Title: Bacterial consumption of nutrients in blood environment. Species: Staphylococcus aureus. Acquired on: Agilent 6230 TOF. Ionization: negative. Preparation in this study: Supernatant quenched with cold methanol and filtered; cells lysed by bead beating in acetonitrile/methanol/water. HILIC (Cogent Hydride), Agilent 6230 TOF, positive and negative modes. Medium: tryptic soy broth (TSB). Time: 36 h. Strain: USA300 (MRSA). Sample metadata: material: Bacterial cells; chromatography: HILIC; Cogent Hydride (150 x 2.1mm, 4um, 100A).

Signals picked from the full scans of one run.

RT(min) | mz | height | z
18.80 | 185.860 | 6.1e3 | -
18.82 | 209.972 | 2.3e4 | -
18.87 | 90.125 | 1.2e4 | -
18.88 | 154.885 | 8.4e3 | -
18.92 | 296.899 | 7.0e3 | -
18.97 | 209.969 | 2.4e4 | -
19.03 | 90.135 | 1.3e4 | -
19.03 | 237.953 | 7.1e3 | -
19.05 | 209.972 | 2.3e4 | -
19.05 | 1021.613 | 1.0e4 | -
19.08 | 209.933 | 1.2e4 | -
19.08 | 222.873 | 6.0e3 | -
19.13 | 90.131 | 1.4e4 | -
19.17 | 235.030 | 6.1e3 | -
19.25 | 154.971 | 7.1e3 | -
19.27 | 209.968 | 2.2e4 | -
19.28 | 111.862 | 1.0e4 | -
19.28 | 211.931 | 6.6e3 | -
19.33 | 296.901 | 8.0e3 | -
19.33 | 222.872 | 6.3e3 | -
19.50 | 239.835 | 5.8e3 | -
19.55 | 222.873 | 6.8e3 | -
19.55 | 298.893 | 5.9e3 | -
19.65 | 111.863 | 1.1e4 | -
19.68 | 1035.817 | 7.9e3 | -
19.72 | 209.969 | 2.4e4 | -
19.73 | 374.917 | 5.9e3 | -
19.75 | 90.129 | 1.2e4 | -
19.78 | 154.887 | 9.0e3 | -
19.78 | 1022.784 | 6.7e3 | -
19.87 | 357.008 | 9.0e3 | -
19.87 | 296.905 | 8.5e3 | -
19.87 | 222.873 | 6.5e3 | -
19.87 | 212.844 | 6.4e3 | -
19.92 | 209.972 | 2.3e4 | -
19.93 | 374.920 | 6.2e3 | -
19.97 | 239.832 | 6.3e3 | -
20.02 | 246.926 | 6.2e3 | -
20.12 | 266.804 | 7.5e3 | -
20.13 | 204.970 | 6.3e3 | -
